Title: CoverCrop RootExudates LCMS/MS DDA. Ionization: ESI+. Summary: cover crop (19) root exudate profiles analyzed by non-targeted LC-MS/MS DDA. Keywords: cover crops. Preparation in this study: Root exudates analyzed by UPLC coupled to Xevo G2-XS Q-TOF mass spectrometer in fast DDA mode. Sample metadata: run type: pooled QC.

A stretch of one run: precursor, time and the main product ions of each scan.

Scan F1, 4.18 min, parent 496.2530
mid, 10-50%: 117.075	134.111	149.032	183.152	193.115	196.056	197.137	211.144	214.136	229.085	238.117	255.129	319.142	396.680	424.157 | high, 50-100%: 266.119	351.199	351.216

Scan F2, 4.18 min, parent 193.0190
low, 0-10%: 65.038	91.053	107.053	111.093	121.060	150.037	167.072 | mid, 10-50%: 93.034	121.029	150.028 | high, 50-100%: 149.023

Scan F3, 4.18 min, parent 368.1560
low, 0-10%: 149.023	149.032	155.115	180.079	240.113	287.109 | mid, 10-50%: 268.097 | high, 50-100%: 286.109

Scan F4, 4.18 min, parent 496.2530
mid, 10-50%: 70.064	82.011	98.073	115.087	161.113	169.102	169.132	183.150	207.062	207.076	265.101	285.123	351.207	352.207	384.206	479.364	496.258 | high, 50-100%: 266.115

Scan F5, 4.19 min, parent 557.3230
low, 0-10%: 201.100	213.125	228.166	243.181	306.213	342.241	360.284	409.029	451.232	473.300	485.297	539.249	540.372 | mid, 10-50%: 359.267	378.284	396.305 | high, 50-100%: 377.280	395.292

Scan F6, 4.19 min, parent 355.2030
mid, 10-50%: 89.059	99.081	105.070	112.116	114.098	120.078	120.083	154.097	166.085	216.075	222.125	228.101	228.113	237.137	248.114	250.120	355.205 | high, 50-100%: 146.061

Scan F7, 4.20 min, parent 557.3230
low, 0-10%: 112.109	306.220	396.286	396.301	419.291	423.252	438.127	460.229	504.315	514.019	539.340	552.590	557.327 | mid, 10-50%: 359.269	378.280	378.296 | high, 50-100%: 377.279	395.291

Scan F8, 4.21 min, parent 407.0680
low, 0-10%: 136.086	249.155	359.122	389.086	389.161	389.283	390.090 | mid, 10-50%: 145.030	149.021	177.049	177.057	201.040	287.136	317.107	335.256	348.175	349.057 | high, 50-100%: 291.085

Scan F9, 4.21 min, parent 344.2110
mid, 10-50%: 100.046	100.114	111.065	112.112	162.091	168.075	172.144	195.156	217.138	218.091	218.115	220.139	245.143	246.162	263.147	298.116	308.231 | high, 50-100%: 262.181

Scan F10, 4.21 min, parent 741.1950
mid, 10-50%: 296.106	337.073	339.105	367.083	531.138	585.138	603.128	621.160	622.161	651.173	675.176	676.172	705.165	705.192	723.187	723.209	724.205 | high, 50-100%: 177.056

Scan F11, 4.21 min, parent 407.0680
mid, 10-50%: 112.110	133.109	136.082	145.029	177.073	201.030	201.039	203.032	317.096	323.193	337.208	345.276	349.056	349.074	389.147	390.246 | high, 50-100%: 177.056	291.085

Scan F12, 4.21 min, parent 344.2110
mid, 10-50%: 70.065	93.072	100.117	104.108	112.115	126.090	135.123	158.155	174.153	189.143	208.138	231.145	244.155	245.087	287.149	299.110	327.170 | high, 50-100%: 262.184
